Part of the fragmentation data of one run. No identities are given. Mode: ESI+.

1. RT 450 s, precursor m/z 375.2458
mz_values = np.array([375.2496, 351.2141, 350.7100, 350.2113, 336.7173, 336.2144, 322.7193, 317.1789, 315.6817, 308.1692, 300.2216, 283.1558, 282.1519, 248.1178])
intensity_values = np.array([38.4, 39.7, 88.1, 100.0, 20.1, 66.0, 21.1, 23.2, 18.3, 21.9, 19.1, 21.9, 25.0, 23.7])

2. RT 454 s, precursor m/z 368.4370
mz_values = np.array([348.9286, 319.1678, 309.1814, 285.1082, 271.1384, 243.0586, 237.1650, 233.0906, 226.1001, 190.9962, 183.0702, 182.1128, 161.0696, 131.0900])
intensity_values = np.array([83.0, 92.4, 86.8, 100.0, 90.5, 94.3, 81.1, 98.1, 94.3, 81.1, 92.4, 100.0, 96.2, 81.1])

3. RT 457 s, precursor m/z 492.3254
mz_values = np.array([490.3203, 485.2572, 459.3879, 421.7684, 412.2093, 386.1795, 325.1806, 321.2339, 288.9250, 284.7116, 283.7075, 189.1302, 147.1355, 130.0573])
intensity_values = np.array([25.1, 25.7, 28.3, 25.1, 24.1, 36.6, 30.9, 25.1, 27.8, 48.2, 100.0, 25.1, 30.4, 24.6])

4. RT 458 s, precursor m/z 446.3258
mz_values = np.array([443.3298, 443.1906, 437.8186, 437.3106, 414.7385, 359.2498, 357.2306, 348.2269, 337.2750, 337.1544, 318.0951, 209.1152, 191.1390, 121.0970])
intensity_values = np.array([97.8, 65.6, 77.4, 79.6, 100.0, 55.9, 54.8, 50.5, 57.0, 57.0, 57.0, 52.7, 51.6, 54.8])

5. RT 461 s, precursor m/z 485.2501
mz_values = np.array([473.2104, 466.2955, 385.2711, 385.2324, 367.4030, 350.2721, 329.1662, 315.2090, 236.1526, 197.0984, 184.0734, 173.0951, 155.0871, 145.0955])
intensity_values = np.array([55.7, 54.6, 53.6, 74.2, 62.9, 52.6, 52.6, 51.6, 100.0, 66.0, 70.1, 56.7, 57.7, 53.6])

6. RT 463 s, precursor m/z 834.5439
mz_values = np.array([830.6528, 654.3462, 621.7754, 469.2565, 412.2413, 410.2376, 409.2349, 394.1660, 391.2984, 388.2406, 365.2083, 220.1657, 209.1929, 135.1173])
intensity_values = np.array([14.8, 16.0, 15.4, 46.9, 14.1, 23.3, 100.0, 14.5, 16.0, 20.4, 18.6, 13.8, 14.1, 16.0])

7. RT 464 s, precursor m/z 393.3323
mz_values = np.array([359.2988, 335.1764, 328.0941, 316.1846, 305.2112, 290.2206, 285.1582, 277.1754, 276.1874, 271.1217, 263.1767, 262.1770, 137.0188, 135.0849])
intensity_values = np.array([15.5, 16.6, 15.5, 16.6, 15.8, 15.8, 17.2, 19.4, 25.0, 15.5, 40.5, 100.0, 17.2, 15.8])

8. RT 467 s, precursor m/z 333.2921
mz_values = np.array([331.2063, 329.1701, 277.1992, 275.1188, 224.1276, 221.1508, 218.1038, 213.0396, 208.0980, 200.1505, 194.9056, 156.0823, 149.1391, 137.0937])
intensity_values = np.array([13.0, 8.9, 8.7, 10.7, 100.0, 9.2, 11.4, 9.2, 9.8, 8.9, 9.4, 9.1, 11.1, 9.4])

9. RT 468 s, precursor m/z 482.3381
mz_values = np.array([480.3485, 473.3098, 450.7779, 373.2285, 369.2058, 315.1276, 293.1729, 224.0678, 207.1915, 197.0758, 179.1462, 157.0994, 151.0727, 76.8775])
intensity_values = np.array([58.9, 100.0, 64.4, 62.2, 55.5, 55.5, 55.5, 58.9, 55.5, 61.1, 85.5, 54.4, 54.4, 63.3])

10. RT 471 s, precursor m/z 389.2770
mz_values = np.array([387.2426, 343.2377, 343.1812, 322.2557, 223.0133, 199.1491, 198.1561, 175.0725, 171.1159, 168.1143, 167.0990, 167.0321, 158.1078, 131.0877])
intensity_values = np.array([100.0, 73.2, 66.2, 69.0, 76.1, 74.6, 85.9, 84.5, 91.5, 85.9, 91.5, 71.8, 80.2, 71.8])

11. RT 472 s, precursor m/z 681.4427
mz_values = np.array([679.4521, 514.0444, 460.3068, 425.2343, 401.1922, 359.2130, 326.1834, 321.1346, 252.1472, 226.9548, 185.0652, 184.0737, 173.1319, 123.0456])
intensity_values = np.array([80.7, 63.9, 57.8, 65.0, 55.4, 57.8, 68.7, 98.8, 61.4, 89.2, 66.2, 100.0, 57.8, 65.0])

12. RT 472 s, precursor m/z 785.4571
mz_values = np.array([785.4563, 727.4255, 726.4039, 725.3976, 710.4628, 666.3718, 619.3525, 607.4088, 599.3566, 586.3641, 413.3949, 373.2009, 242.9162, 93.0803])
intensity_values = np.array([100.0, 48.1, 82.4, 75.9, 79.6, 57.4, 44.4, 49.1, 49.1, 54.6, 44.4, 46.3, 45.4, 46.3])

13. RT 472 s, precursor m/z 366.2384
mz_values = np.array([364.2843, 359.1828, 350.7196, 345.2210, 317.2019, 305.1667, 299.1434, 280.9164, 278.2109, 252.1598, 223.1294, 179.1438, 123.1163, 107.0901])
intensity_values = np.array([66.7, 66.7, 79.7, 66.7, 73.9, 66.7, 69.6, 72.5, 100.0, 72.5, 73.9, 68.1, 68.1, 76.8])

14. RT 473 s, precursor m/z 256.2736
mz_values = np.array([224.1295, 214.9584, 186.1995, 186.1262, 178.0931, 172.1695, 167.0374, 130.1192, 116.1127, 112.9914, 109.1051, 102.0903, 101.9480, 88.0780])
intensity_values = np.array([47.7, 47.7, 42.2, 41.3, 50.5, 49.5, 46.8, 42.2, 98.1, 39.4, 51.4, 100.0, 41.3, 76.1])

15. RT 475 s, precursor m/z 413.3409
mz_values = np.array([370.2089, 367.1922, 357.2390, 294.0722, 279.1478, 278.9051, 253.1500, 252.1408, 231.1048, 203.1151, 149.8132, 130.0576, 111.0806, 109.0676])
intensity_values = np.array([66.2, 100.0, 67.6, 73.2, 78.9, 67.6, 67.6, 73.2, 64.8, 69.0, 70.4, 74.6, 69.0, 77.5])

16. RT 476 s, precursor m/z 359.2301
mz_values = np.array([351.2153, 343.1605, 337.0674, 324.7291, 270.0975, 269.1432, 268.3047, 251.1431, 230.0862, 215.0138, 177.1673, 173.0926, 157.1458, 107.0813])
intensity_values = np.array([81.8, 81.8, 94.5, 100.0, 83.6, 96.4, 85.4, 83.6, 83.6, 81.8, 81.8, 89.1, 100.0, 92.7])

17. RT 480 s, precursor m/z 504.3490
mz_values = np.array([502.3762, 501.3817, 501.3383, 445.3351, 445.2596, 368.1934, 331.2714, 309.7068, 293.2857, 265.1775, 249.0562, 236.1333, 199.0621, 147.0829])
intensity_values = np.array([56.1, 100.0, 36.6, 29.9, 37.8, 32.9, 29.3, 29.9, 34.2, 29.9, 32.3, 48.8, 34.8, 29.3])

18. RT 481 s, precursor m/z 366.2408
mz_values = np.array([345.1870, 337.2162, 336.2122, 333.2917, 321.1411, 300.1928, 251.1174, 248.1143, 244.9860, 226.1418, 182.1529, 179.1035, 121.1036, 113.9941])
intensity_values = np.array([83.6, 83.6, 72.1, 72.1, 93.4, 82.0, 75.4, 75.4, 75.4, 72.1, 78.7, 100.0, 75.4, 70.5])

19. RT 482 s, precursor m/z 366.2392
mz_values = np.array([364.2432, 349.3115, 340.2461, 338.2409, 337.2058, 319.1790, 307.1129, 304.0616, 295.1578, 281.1696, 247.2061, 165.0521, 163.1448, 133.1007])
intensity_values = np.array([98.4, 71.4, 81.0, 100.0, 100.0, 77.7, 68.2, 68.2, 73.0, 73.0, 68.2, 69.8, 79.4, 90.5])

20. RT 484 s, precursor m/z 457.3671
mz_values = np.array([438.4858, 395.3569, 390.2722, 382.2144, 349.2559, 314.2098, 308.7302, 249.1158, 235.1891, 183.0622, 167.1479, 153.0189, 151.1192, 148.1248])
intensity_values = np.array([86.8, 88.7, 86.8, 88.7, 84.9, 86.8, 90.6, 83.0, 88.7, 83.0, 98.1, 86.8, 100.0, 92.4])

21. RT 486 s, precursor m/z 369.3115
mz_values = np.array([367.2007, 291.1216, 267.0442, 203.1518, 199.0704, 197.1374, 184.0760, 183.0352, 179.1142, 167.0449, 161.1403, 159.9651, 135.1140, 115.0891])
intensity_values = np.array([80.8, 86.5, 84.6, 78.9, 80.8, 100.0, 92.3, 76.9, 94.3, 78.9, 98.1, 76.9, 80.8, 90.4])

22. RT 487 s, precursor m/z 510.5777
mz_values = np.array([508.6903, 450.3597, 411.2604, 349.2744, 254.2783, 238.1529, 197.0783, 192.0732, 163.1501, 151.1510, 149.1025, 133.0984, 125.0516, 121.0621])
intensity_values = np.array([55.1, 55.1, 53.9, 51.7, 100.0, 53.9, 93.2, 50.6, 95.5, 70.8, 53.9, 58.4, 64.0, 53.9])

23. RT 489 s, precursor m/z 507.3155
mz_values = np.array([505.3840, 505.3432, 504.3311, 395.1666, 392.3194, 391.2833, 348.2003, 223.1768, 198.2121, 197.0818, 151.0791, 145.1075, 107.0843, 104.1089])
intensity_values = np.array([43.1, 87.6, 60.6, 49.6, 40.1, 37.2, 37.2, 38.7, 38.7, 100.0, 38.7, 37.2, 39.4, 38.7])

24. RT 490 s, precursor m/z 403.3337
mz_values = np.array([353.1773, 319.1937, 308.2375, 276.9607, 274.1820, 249.1819, 221.1330, 190.0870, 184.9793, 125.0629, 121.0995, 117.0728, 114.9014, 105.0663])
intensity_values = np.array([78.3, 91.6, 80.0, 78.3, 86.6, 90.0, 78.3, 100.0, 70.0, 71.6, 76.7, 73.3, 88.3, 71.6])

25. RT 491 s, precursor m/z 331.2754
mz_values = np.array([293.0644, 285.1658, 259.2028, 241.0895, 215.1832, 212.1111, 176.1462, 161.1431, 145.1005, 135.0784, 119.0864, 114.0964, 109.1031, 93.0669])
intensity_values = np.array([90.2, 96.1, 94.2, 92.2, 90.2, 100.0, 94.2, 94.2, 80.4, 84.3, 90.2, 86.3, 80.4, 80.4])

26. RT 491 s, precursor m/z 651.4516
mz_values = np.array([649.5316, 649.4197, 593.3609, 518.8799, 375.2561, 370.2972, 349.2036, 341.1689, 335.1774, 241.1575, 239.1496, 170.0659, 149.1344, 131.0851])
intensity_values = np.array([59.9, 52.8, 48.0, 44.9, 41.7, 41.0, 100.0, 45.7, 44.9, 42.5, 41.7, 42.5, 43.3, 74.8])

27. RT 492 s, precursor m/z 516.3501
mz_values = np.array([456.3072, 447.3329, 429.3516, 404.1994, 344.1906, 343.6882, 336.7059, 307.2286, 267.1389, 248.1316, 226.1065, 223.1325, 222.1050, 220.1305])
intensity_values = np.array([40.3, 49.2, 37.9, 47.6, 76.6, 42.8, 43.6, 40.3, 37.9, 100.0, 38.7, 37.9, 42.8, 37.9])

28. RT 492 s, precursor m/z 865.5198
mz_values = np.array([613.1913, 569.2326, 559.2898, 555.2591, 554.2611, 553.2540, 516.3458, 508.2937, 503.3250, 403.3001, 401.6909, 378.9068, 338.1574, 191.1065])
intensity_values = np.array([13.3, 23.1, 13.6, 17.2, 62.1, 100.0, 28.4, 12.4, 12.4, 12.7, 16.6, 12.7, 12.7, 14.8])

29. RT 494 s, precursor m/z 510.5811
mz_values = np.array([492.5658, 423.8850, 422.7957, 376.3175, 350.7009, 287.3309, 265.0901, 261.1867, 259.1110, 258.2934, 203.1180, 197.0785, 181.0493, 123.1189])
intensity_values = np.array([80.0, 61.4, 80.0, 61.4, 70.7, 61.4, 61.4, 73.4, 66.7, 74.7, 66.7, 98.7, 100.0, 62.7])

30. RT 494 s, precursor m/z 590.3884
mz_values = np.array([588.4972, 588.4023, 557.4781, 556.4790, 521.3216, 432.2857, 320.1545, 318.1633, 277.1433, 252.9885, 186.1261, 151.1438, 108.0867, 97.0662])
intensity_values = np.array([100.0, 54.7, 65.1, 57.5, 69.8, 48.1, 49.1, 48.1, 84.9, 58.5, 60.4, 49.1, 53.8, 47.2])

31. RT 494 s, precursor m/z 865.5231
mz_values = np.array([787.4909, 699.6340, 640.8699, 609.4412, 554.2587, 553.2575, 516.3258, 505.3898, 485.3019, 467.2203, 335.2267, 317.1821, 304.8851, 245.1018])
intensity_values = np.array([12.4, 12.7, 12.4, 12.7, 29.0, 100.0, 13.0, 14.9, 11.8, 13.2, 25.3, 13.2, 18.0, 11.8])

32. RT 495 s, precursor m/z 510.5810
mz_values = np.array([507.3295, 492.5534, 472.3932, 425.2756, 341.1837, 284.1651, 282.3094, 278.1845, 267.1385, 256.2950, 235.0674, 210.0725, 197.0764, 138.1070])
intensity_values = np.array([86.3, 69.9, 68.5, 71.2, 68.5, 64.4, 100.0, 76.7, 75.3, 69.9, 71.2, 67.1, 78.1, 64.4])

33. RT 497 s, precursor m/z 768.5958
mz_values = np.array([751.5555, 750.6245, 750.5541, 709.3603, 669.3718, 566.8182, 543.3265, 493.2799, 474.3763, 431.2936, 228.1961, 209.1734, 175.1387, 173.1400])
intensity_values = np.array([75.2, 61.3, 100.0, 80.6, 59.1, 52.7, 54.8, 53.8, 79.6, 53.8, 55.9, 51.6, 54.8, 71.0])

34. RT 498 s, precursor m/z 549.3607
mz_values = np.array([547.3825, 489.3161, 465.2349, 437.2079, 434.2951, 434.2578, 405.2007, 350.1979, 321.2274, 307.0680, 293.1358, 246.1593, 177.0905, 130.0644])
intensity_values = np.array([90.4, 69.8, 71.2, 79.4, 73.9, 68.4, 73.9, 82.2, 78.1, 71.2, 83.6, 71.2, 100.0, 72.6])

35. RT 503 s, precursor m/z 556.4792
mz_values = np.array([554.3657, 553.8748, 553.3674, 476.9846, 393.1792, 351.2188, 301.2113, 295.7413, 256.9641, 236.1412, 150.0592, 135.0735, 133.9816, 123.1205])
intensity_values = np.array([84.0, 81.1, 92.7, 69.5, 82.6, 69.5, 100.0, 85.5, 69.5, 91.2, 82.6, 66.7, 68.1, 75.3])

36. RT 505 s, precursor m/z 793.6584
mz_values = np.array([790.5453, 409.3083, 408.3038, 362.3016, 266.1711, 251.1797, 250.1774, 249.1705, 237.1620, 236.1597, 222.1800, 221.1742, 220.1668, 178.1175])
intensity_values = np.array([12.2, 7.9, 23.0, 16.0, 49.9, 23.5, 82.7, 8.3, 9.7, 36.4, 28.7, 100.0, 8.3, 11.3])

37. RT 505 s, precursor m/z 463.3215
mz_values = np.array([461.3934, 461.3269, 443.3590, 352.2020, 350.1454, 269.1006, 237.1098, 222.1610, 216.8386, 210.1183, 204.1460, 185.0956, 149.0977, 129.0742])
intensity_values = np.array([42.9, 100.0, 47.6, 53.3, 44.8, 43.8, 50.5, 48.6, 47.6, 44.8, 55.2, 47.6, 51.4, 46.7])

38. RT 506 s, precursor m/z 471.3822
mz_values = np.array([469.4727, 469.3566, 469.2571, 401.3034, 345.1282, 297.1979, 217.0614, 203.0753, 198.0804, 179.1063, 173.1580, 142.9815, 105.0682, 104.1055])
intensity_values = np.array([78.5, 89.2, 70.8, 73.8, 98.4, 100.0, 73.8, 72.3, 76.9, 80.0, 83.1, 72.3, 96.9, 76.9])

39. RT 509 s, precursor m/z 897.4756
mz_values = np.array([839.3861, 838.4172, 837.4150, 611.4480, 543.3542, 516.3317, 510.5603, 494.3501, 446.2812, 435.2084, 399.1778, 383.1689, 369.1033, 269.1238])
intensity_values = np.array([18.7, 49.5, 77.4, 16.5, 14.6, 100.0, 14.6, 17.5, 15.9, 17.8, 14.9, 14.9, 18.7, 14.6])

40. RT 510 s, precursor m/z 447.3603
mz_values = np.array([445.3353, 445.2934, 385.1898, 334.1859, 333.1873, 329.8208, 229.1545, 228.1433, 223.1861, 151.1097, 145.1006, 123.0402, 121.1040, 115.0338])
intensity_values = np.array([100.0, 68.9, 98.7, 62.2, 62.2, 66.2, 67.6, 60.8, 63.5, 73.0, 73.0, 66.2, 77.0, 64.9])

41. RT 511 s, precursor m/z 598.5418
mz_values = np.array([570.4893, 542.3495, 538.4539, 499.4224, 405.1924, 370.1972, 292.1522, 274.1366, 259.1150, 242.9253, 231.2227, 201.1286, 151.0724, 97.0642])
intensity_values = np.array([48.0, 44.9, 40.2, 40.9, 38.6, 40.2, 96.8, 100.0, 47.2, 39.4, 43.3, 38.6, 39.4, 38.6])

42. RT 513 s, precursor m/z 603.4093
mz_values = np.array([601.4951, 601.4434, 601.3613, 600.5135, 572.5048, 570.4848, 543.4087, 438.2600, 375.3155, 371.3386, 333.1679, 279.1671, 220.9342, 151.1019])
intensity_values = np.array([64.6, 36.1, 48.3, 49.7, 38.1, 100.0, 46.3, 41.5, 40.8, 36.1, 38.1, 36.7, 51.0, 38.1])

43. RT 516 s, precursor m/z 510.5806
mz_values = np.array([508.5999, 492.5498, 450.3133, 409.7885, 335.2861, 289.1756, 286.3095, 282.3107, 258.2839, 254.2844, 247.1749, 217.1552, 204.0151, 137.1005])
intensity_values = np.array([34.3, 70.7, 44.3, 36.4, 35.7, 42.8, 56.5, 100.0, 61.4, 54.3, 34.3, 33.6, 33.6, 35.0])

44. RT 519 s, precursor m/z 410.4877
mz_values = np.array([347.1571, 323.2274, 321.1982, 243.2818, 242.2863, 205.1280, 192.8959, 192.1392, 186.2199, 179.0981, 154.0620, 151.1484, 113.0568, 82.0792])
intensity_values = np.array([69.3, 60.0, 64.0, 60.0, 66.7, 69.3, 64.0, 61.3, 100.0, 68.0, 70.7, 66.7, 58.7, 60.0])

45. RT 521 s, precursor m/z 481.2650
mz_values = np.array([479.4106, 479.2747, 465.3332, 425.1752, 421.3355, 391.2124, 379.2704, 313.2826, 258.2755, 175.1041, 143.0838, 137.0935, 123.1155, 109.1050])
intensity_values = np.array([53.6, 100.0, 45.5, 49.1, 48.2, 45.5, 43.6, 50.9, 57.3, 43.6, 53.6, 44.5, 70.0, 47.3])

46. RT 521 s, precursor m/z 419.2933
mz_values = np.array([355.1313, 347.2575, 347.1352, 317.1697, 295.1837, 289.2027, 263.1632, 235.1263, 223.0965, 217.1053, 208.1495, 149.0224, 135.1175, 113.0611])
intensity_values = np.array([98.4, 91.8, 100.0, 78.7, 75.4, 80.3, 72.2, 77.1, 91.8, 75.4, 78.7, 86.9, 77.1, 86.9])

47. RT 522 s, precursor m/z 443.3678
mz_values = np.array([441.3503, 425.2872, 408.2871, 387.2817, 387.1837, 333.1503, 240.1074, 239.0015, 213.1382, 181.0882, 172.0727, 164.0845, 120.0808, 107.0606])
intensity_values = np.array([100.0, 26.7, 31.4, 28.5, 29.7, 29.7, 27.9, 27.9, 35.5, 27.3, 26.2, 26.7, 26.7, 26.7])

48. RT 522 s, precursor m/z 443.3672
mz_values = np.array([441.3579, 402.3051, 399.1735, 331.2497, 322.6736, 273.1350, 242.1877, 233.0909, 165.1086, 160.1214, 151.0362, 137.1379, 123.1160, 107.0545])
intensity_values = np.array([100.0, 32.6, 34.8, 34.1, 34.8, 29.6, 41.5, 35.5, 30.4, 40.0, 37.8, 35.5, 34.1, 29.6])

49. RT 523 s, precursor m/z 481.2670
mz_values = np.array([479.2672, 464.5182, 385.3065, 357.1637, 333.3214, 304.0724, 276.9772, 259.2823, 230.2464, 225.0959, 189.1633, 137.0936, 124.1231, 121.1017])
intensity_values = np.array([75.4, 100.0, 75.4, 75.4, 80.0, 78.5, 87.7, 70.8, 78.5, 76.9, 75.4, 75.4, 84.6, 69.2])

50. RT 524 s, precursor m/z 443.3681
mz_values = np.array([441.3524, 441.2222, 440.2719, 389.1960, 362.2750, 345.1878, 332.3012, 259.1258, 209.1474, 198.0554, 147.0513, 137.0634, 135.0430, 109.0981])
intensity_values = np.array([100.0, 69.7, 65.1, 77.3, 78.8, 69.7, 71.2, 65.1, 65.1, 66.7, 77.3, 68.1, 63.6, 63.6])

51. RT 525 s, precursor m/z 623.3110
mz_values = np.array([621.4216, 605.2818, 567.4852, 504.2226, 500.2929, 439.7498, 391.2469, 367.2698, 309.1588, 274.1449, 243.1209, 238.0764, 220.1396, 135.0066])
intensity_values = np.array([82.8, 100.0, 36.7, 43.8, 40.6, 39.8, 50.0, 39.8, 36.7, 37.5, 44.5, 44.5, 39.8, 37.5])

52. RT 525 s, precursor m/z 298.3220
mz_values = np.array([285.1085, 282.2122, 255.2794, 245.1298, 233.0423, 229.0729, 189.9882, 167.0811, 161.1051, 153.0979, 139.1075, 137.1286, 131.0924, 111.1198])
intensity_values = np.array([78.8, 90.3, 82.7, 84.6, 84.6, 71.1, 84.6, 71.1, 84.6, 88.4, 82.7, 100.0, 69.2, 78.8])

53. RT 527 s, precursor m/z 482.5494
mz_values = np.array([480.2733, 479.2680, 464.6895, 433.1674, 365.0454, 254.2813, 239.0939, 213.1644, 212.1398, 197.0454, 175.1042, 166.0920, 155.0668, 115.0785])
intensity_values = np.array([69.0, 44.3, 28.5, 31.6, 27.8, 100.0, 29.1, 29.8, 32.9, 28.5, 27.2, 29.1, 27.8, 41.8])

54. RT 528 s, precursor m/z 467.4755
mz_values = np.array([450.4380, 449.4482, 432.4166, 423.2214, 406.4348, 240.2695, 239.2017, 208.1714, 187.1539, 182.1505, 173.1332, 169.0473, 165.1341, 112.0772])
intensity_values = np.array([97.6, 100.0, 36.7, 33.1, 32.5, 49.4, 31.3, 59.6, 33.1, 29.5, 33.1, 32.5, 29.5, 30.1])

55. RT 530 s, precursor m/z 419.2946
mz_values = np.array([417.2952, 401.2240, 393.2388, 392.2815, 374.3756, 354.2994, 315.2057, 292.2335, 204.9374, 193.0843, 177.0904, 125.0028, 123.0456, 97.1035])
intensity_values = np.array([58.5, 53.7, 58.5, 92.7, 67.1, 64.7, 56.1, 59.7, 58.5, 100.0, 59.7, 62.2, 68.3, 53.7])

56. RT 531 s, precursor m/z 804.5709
mz_values = np.array([802.6201, 801.5919, 677.3878, 549.3383, 534.8777, 533.3644, 505.2461, 475.2301, 439.2695, 379.2433, 363.2563, 279.1542, 265.1643, 184.0711])
intensity_values = np.array([27.7, 21.8, 25.9, 25.0, 27.7, 21.4, 25.0, 21.8, 23.2, 21.4, 23.6, 34.5, 20.9, 100.0])

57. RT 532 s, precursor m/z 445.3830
mz_values = np.array([443.3472, 423.3355, 389.3014, 385.2631, 360.1561, 359.2517, 357.2761, 342.9831, 235.1310, 197.0564, 195.0610, 141.0539, 114.0686, 109.0987])
intensity_values = np.array([100.0, 40.2, 42.5, 40.2, 45.7, 52.7, 53.5, 37.0, 56.7, 37.8, 44.9, 40.9, 38.6, 37.0])

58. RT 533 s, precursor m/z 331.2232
mz_values = np.array([329.1733, 314.0791, 297.1410, 263.1231, 231.0530, 209.0060, 168.8608, 167.0706, 147.9188, 141.0531, 135.1128, 124.1186, 119.0840, 119.0080])
intensity_values = np.array([100.0, 62.5, 75.0, 85.7, 78.6, 67.9, 64.3, 89.3, 82.2, 87.5, 89.3, 76.8, 62.5, 71.4])

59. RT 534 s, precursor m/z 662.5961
mz_values = np.array([660.4777, 645.5716, 645.4351, 644.8369, 632.5570, 631.5422, 630.5344, 613.5306, 612.5297, 598.5195, 521.4857, 512.4788, 446.3653, 335.2175])
intensity_values = np.array([47.1, 48.5, 47.1, 44.1, 50.0, 44.1, 44.8, 39.0, 79.4, 100.0, 42.7, 48.5, 47.1, 50.0])

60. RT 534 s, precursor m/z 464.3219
mz_values = np.array([431.3761, 407.1625, 389.2982, 380.1864, 352.1748, 305.2086, 291.1255, 275.1850, 225.0901, 210.9590, 207.1002, 179.1492, 153.0561, 107.0443])
intensity_values = np.array([86.3, 94.2, 88.3, 92.2, 100.0, 92.2, 88.3, 84.3, 96.1, 86.3, 86.3, 98.1, 84.3, 86.3])

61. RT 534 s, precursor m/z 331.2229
mz_values = np.array([329.1992, 262.2495, 258.9177, 245.1144, 241.1823, 240.2651, 212.1111, 173.0613, 167.0864, 153.0930, 145.0741, 141.0676, 129.9896, 119.0864])
intensity_values = np.array([67.9, 71.7, 71.7, 73.6, 84.9, 73.6, 79.2, 84.9, 77.4, 100.0, 92.5, 71.7, 71.7, 75.5])

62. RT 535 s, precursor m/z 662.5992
mz_values = np.array([660.5428, 659.4881, 659.4335, 646.4575, 645.4511, 644.5564, 631.5397, 630.5408, 599.5260, 598.5172, 512.4854, 477.4070, 232.9178, 199.1493])
intensity_values = np.array([31.3, 30.8, 29.3, 31.8, 32.3, 47.3, 47.8, 56.7, 71.1, 100.0, 45.8, 29.3, 31.3, 29.3])

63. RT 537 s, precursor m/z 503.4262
mz_values = np.array([501.3914, 432.3515, 417.3235, 345.1652, 319.2253, 279.0910, 269.1299, 233.1620, 226.9539, 195.0055, 193.0847, 163.1018, 162.0943, 121.0643])
intensity_values = np.array([100.0, 36.3, 38.5, 34.1, 33.3, 34.8, 36.3, 37.0, 33.3, 35.6, 32.6, 39.3, 36.3, 33.3])

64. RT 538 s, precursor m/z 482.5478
mz_values = np.array([465.5273, 464.5127, 452.8258, 371.1642, 370.1360, 259.2826, 258.2794, 254.2855, 253.2449, 226.2551, 223.1025, 177.0877, 109.1061, 95.0821])
intensity_values = np.array([59.7, 22.3, 18.0, 18.7, 19.1, 28.0, 46.8, 100.0, 18.0, 28.4, 26.6, 18.3, 19.4, 18.7])

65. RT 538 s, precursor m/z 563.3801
mz_values = np.array([561.4072, 561.3564, 560.3984, 365.6770, 305.1769, 257.3090, 257.1174, 251.1272, 250.1976, 238.1531, 226.9491, 197.0827, 179.0681, 110.9715])
intensity_values = np.array([61.0, 37.6, 87.9, 40.4, 59.6, 36.2, 41.1, 35.5, 35.5, 38.3, 100.0, 58.2, 42.6, 35.5])

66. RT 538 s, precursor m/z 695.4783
mz_values = np.array([693.4354, 692.5446, 668.5521, 636.4383, 511.0926, 410.4579, 352.9012, 350.2051, 331.2568, 304.1625, 241.0892, 222.1463, 175.1384, 145.0644])
intensity_values = np.array([66.2, 100.0, 70.8, 67.7, 64.6, 66.2, 69.2, 92.3, 73.9, 70.8, 75.4, 73.9, 80.0, 83.1])

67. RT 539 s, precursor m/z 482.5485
mz_values = np.array([480.5137, 476.3162, 465.5182, 464.5215, 282.3184, 268.2973, 259.2797, 258.2784, 256.2918, 254.2820, 240.2716, 226.2512, 189.1634, 109.1002])
intensity_values = np.array([33.5, 25.8, 48.4, 73.8, 33.0, 26.2, 45.3, 45.3, 24.4, 100.0, 37.1, 55.2, 23.5, 32.6])

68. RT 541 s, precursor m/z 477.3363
mz_values = np.array([475.4199, 475.2934, 417.2834, 366.1998, 365.1905, 230.9358, 219.1048, 181.0837, 154.0569, 153.0538, 151.1480, 133.0368, 123.1209, 116.0523])
intensity_values = np.array([46.8, 36.7, 39.2, 84.2, 100.0, 37.3, 32.3, 32.3, 48.7, 49.4, 48.1, 31.0, 43.0, 34.8])

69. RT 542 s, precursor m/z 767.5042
mz_values = np.array([765.5053, 746.5402, 474.7154, 457.3404, 431.1742, 414.2743, 403.2167, 359.1948, 323.1035, 293.1705, 255.0446, 226.9496, 220.1312, 209.0988])
intensity_values = np.array([68.5, 79.5, 69.9, 69.9, 67.1, 82.2, 67.1, 100.0, 67.1, 74.0, 67.1, 95.9, 74.0, 60.3])

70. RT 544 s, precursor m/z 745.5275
mz_values = np.array([743.5181, 743.4786, 709.3793, 686.4781, 685.4733, 633.3586, 589.5002, 467.2413, 443.2707, 308.2476, 307.1339, 294.1757, 293.1374, 185.1144])
intensity_values = np.array([73.1, 61.0, 100.0, 61.0, 76.8, 68.3, 65.8, 70.7, 64.6, 61.0, 61.0, 62.2, 82.9, 67.0])

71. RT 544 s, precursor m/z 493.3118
mz_values = np.array([491.4056, 431.3174, 369.3435, 321.1698, 260.1228, 258.2675, 237.1404, 223.1588, 205.1966, 173.0924, 158.9597, 151.1094, 109.0987, 95.0860])
intensity_values = np.array([85.1, 88.8, 94.5, 87.0, 98.2, 88.8, 94.5, 85.1, 85.1, 92.6, 100.0, 88.8, 85.1, 90.7])

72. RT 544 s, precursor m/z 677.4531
mz_values = np.array([675.4485, 618.4221, 617.4067, 607.4226, 460.8059, 454.2285, 412.2822, 336.9208, 327.2298, 293.1218, 279.1608, 233.1726, 209.1211, 204.1516])
intensity_values = np.array([100.0, 54.6, 63.0, 46.3, 41.7, 42.6, 52.8, 42.6, 39.8, 43.5, 40.8, 49.1, 45.4, 43.5])

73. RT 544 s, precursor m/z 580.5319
mz_values = np.array([577.3912, 577.3613, 549.3661, 548.8508, 354.1379, 349.1925, 347.3650, 337.1839, 295.1511, 239.0814, 238.0945, 151.1069, 110.1030, 95.0840])
intensity_values = np.array([84.7, 68.2, 67.0, 61.2, 70.6, 63.5, 61.2, 70.6, 100.0, 60.0, 65.9, 70.6, 65.9, 77.6])

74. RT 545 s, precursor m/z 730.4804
mz_values = np.array([727.5171, 727.5067, 727.4856, 672.4484, 670.4144, 662.2842, 477.3202, 403.2682, 324.1881, 315.2061, 310.3143, 260.1715, 249.2136, 157.1011])
intensity_values = np.array([100.0, 65.0, 62.0, 53.0, 55.0, 56.0, 75.0, 54.0, 52.0, 56.0, 91.0, 58.0, 50.0, 56.0])

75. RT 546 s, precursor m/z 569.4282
mz_values = np.array([567.4074, 566.3958, 475.3569, 291.2750, 253.0672, 236.1244, 235.0626, 226.9500, 207.0665, 193.0817, 181.0495, 163.0760, 158.9647, 155.0795])
intensity_values = np.array([59.0, 41.6, 43.5, 34.2, 55.9, 32.9, 100.0, 48.4, 55.3, 33.5, 72.7, 55.9, 56.5, 32.3])

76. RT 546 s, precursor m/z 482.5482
mz_values = np.array([466.5178, 465.5187, 464.5186, 367.2043, 286.3175, 282.3098, 259.2842, 258.2773, 255.2822, 254.2843, 230.2461, 226.2487, 123.1170, 110.1048])
intensity_values = np.array([11.1, 24.5, 58.5, 12.1, 13.3, 20.4, 15.5, 33.6, 31.4, 100.0, 12.3, 18.5, 13.7, 19.4])

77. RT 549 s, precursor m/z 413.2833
mz_values = np.array([411.4714, 411.3424, 320.2297, 302.1435, 301.1381, 249.2137, 189.0153, 171.0050, 170.9419, 161.1281, 159.1233, 147.1191, 145.9866, 109.1041])
intensity_values = np.array([26.3, 100.0, 34.2, 63.7, 65.3, 29.0, 72.1, 31.6, 27.4, 25.8, 26.8, 24.7, 24.7, 34.7])

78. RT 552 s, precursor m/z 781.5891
mz_values = np.array([778.5907, 482.5314, 424.0289, 415.2767, 414.2689, 413.2650, 394.3452, 392.2890, 391.2801, 365.3389, 307.1956, 301.1322, 279.1541, 225.7895])
intensity_values = np.array([4.1, 4.5, 3.4, 5.3, 32.2, 100.0, 3.7, 21.2, 91.5, 3.6, 4.6, 4.9, 5.0, 3.8])

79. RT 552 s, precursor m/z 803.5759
mz_values = np.array([510.5520, 482.5266, 439.5038, 438.5034, 417.3625, 416.3683, 415.3474, 415.2743, 415.1918, 414.2704, 413.2654, 301.1465, 243.1584, 186.1209])
intensity_values = np.array([4.0, 3.7, 8.2, 21.1, 4.2, 3.9, 6.3, 8.0, 4.2, 34.5, 100.0, 4.1, 3.5, 6.0])

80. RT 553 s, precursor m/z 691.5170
mz_values = np.array([689.4873, 688.3618, 676.4709, 674.4758, 673.4887, 542.3295, 439.5028, 392.2919, 391.2821, 376.2925, 351.1897, 305.1740, 280.1566, 226.9397])
intensity_values = np.array([57.3, 38.5, 39.2, 53.2, 40.6, 37.8, 40.6, 67.8, 100.0, 39.2, 39.2, 55.2, 37.1, 42.7])

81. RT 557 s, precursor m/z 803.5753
mz_values = np.array([439.5070, 417.3707, 415.2696, 414.2688, 413.2650, 240.1242, 223.1150, 222.1121, 194.1128])
intensity_values = np.array([3.9, 6.6, 7.3, 31.6, 100.0, 3.7, 4.8, 20.8, 3.2])

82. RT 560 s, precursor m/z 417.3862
mz_values = np.array([415.3188, 415.2859, 401.2642, 401.2005, 355.3120, 349.3272, 349.2788, 315.1813, 303.1398, 281.1769, 279.2312, 235.0918, 210.0725, 149.1077])
intensity_values = np.array([87.1, 100.0, 47.1, 49.4, 52.9, 54.1, 47.1, 52.9, 48.2, 45.9, 64.7, 62.4, 62.4, 57.6])

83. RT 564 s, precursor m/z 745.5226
mz_values = np.array([743.6073, 732.5471, 709.3802, 685.4721, 503.3840, 476.3906, 405.3216, 403.2845, 348.2978, 311.1733, 284.3097, 283.1530, 222.1115, 181.0846])
intensity_values = np.array([51.5, 33.3, 100.0, 37.6, 30.9, 33.3, 36.4, 34.6, 32.7, 30.9, 29.7, 30.9, 58.2, 40.6])

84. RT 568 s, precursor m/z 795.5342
mz_values = np.array([793.5096, 522.5349, 477.3918, 461.3699, 365.3189, 345.0947, 313.2823, 277.1855, 266.1958, 254.1322, 238.1559, 191.0263, 184.0696, 73.0555])
intensity_values = np.array([100.0, 35.4, 40.9, 51.2, 40.2, 35.4, 44.1, 40.2, 50.4, 37.8, 38.6, 48.0, 57.5, 35.4])

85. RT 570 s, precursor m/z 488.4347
mz_values = np.array([486.4024, 485.5363, 485.3927, 474.5066, 433.7480, 402.3334, 376.2249, 375.2039, 279.1646, 275.1355, 263.0836, 165.0933, 158.9626, 148.0692])
intensity_values = np.array([100.0, 54.4, 70.9, 50.5, 63.1, 49.5, 62.2, 87.4, 49.5, 47.6, 54.4, 45.6, 44.7, 45.6])

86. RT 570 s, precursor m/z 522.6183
mz_values = np.array([520.4030, 463.3824, 387.2470, 349.2303, 307.1833, 261.2173, 249.1821, 195.0975, 193.0789, 181.0869, 161.1381, 149.1392, 144.0786, 113.0613])
intensity_values = np.array([100.0, 30.6, 31.2, 30.0, 44.1, 28.8, 32.4, 28.8, 28.8, 29.4, 33.5, 28.2, 32.4, 43.5])

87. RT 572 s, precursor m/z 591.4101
mz_values = np.array([589.5142, 589.4631, 589.4242, 589.2981, 588.4669, 535.3246, 485.4683, 481.2796, 479.2666, 335.1843, 325.1990, 213.0750, 211.0596, 163.1477])
intensity_values = np.array([46.1, 82.5, 100.0, 39.0, 48.0, 39.0, 39.6, 57.1, 95.5, 75.3, 37.0, 50.6, 39.0, 56.5])

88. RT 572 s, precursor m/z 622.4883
mz_values = np.array([620.4434, 619.4431, 566.3909, 510.5550, 399.4040, 390.8387, 377.2809, 297.2838, 295.1736, 285.2966, 226.9535, 187.0014, 177.0003, 123.0809])
intensity_values = np.array([72.8, 82.7, 86.4, 100.0, 59.2, 62.9, 62.9, 62.9, 65.4, 65.4, 100.0, 64.2, 70.4, 81.5])

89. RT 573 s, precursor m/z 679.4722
mz_values = np.array([677.4225, 676.5074, 641.4139, 622.4617, 350.2201, 349.1853, 342.7180, 309.1465, 295.2146, 291.1252, 289.1399, 239.1739, 239.0910, 234.1494])
intensity_values = np.array([100.0, 47.6, 30.1, 30.1, 30.1, 28.3, 29.5, 28.9, 30.1, 30.1, 33.7, 33.1, 42.8, 29.5])

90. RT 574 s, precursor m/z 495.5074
mz_values = np.array([493.3047, 479.4648, 478.4704, 477.4753, 434.4695, 434.3659, 226.9526, 225.1943, 210.1869, 209.1187, 180.1750, 169.1613, 158.9658, 121.1042])
intensity_values = np.array([19.3, 17.1, 44.5, 100.0, 13.5, 13.0, 20.8, 10.5, 16.1, 11.4, 19.1, 10.3, 23.3, 10.3])

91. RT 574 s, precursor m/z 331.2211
mz_values = np.array([329.1992, 289.2201, 277.1431, 273.1681, 269.2120, 241.1204, 219.1015, 213.0833, 146.9621, 139.0747, 121.1039, 109.0636, 107.0917, 95.0881])
intensity_values = np.array([85.7, 75.5, 69.4, 69.4, 83.7, 87.8, 71.4, 75.5, 81.6, 83.7, 100.0, 95.9, 98.0, 79.6])

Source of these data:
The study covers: Acropora, Porites
MS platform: maXis
Study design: Coral holobionts on remote reef islands were sampled along transects across the interface with competing algae or other corals. Samples A to E run from coral, through the interaction zone, into the competitor. The study tests how self versus non-self interactions change the coral metabolome.
Setting: Starbuck island
Method: maXis qTOF positive mode
Extract: 70% methanol
Transect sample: E
Material: coral or algae tissue disc
Dataset: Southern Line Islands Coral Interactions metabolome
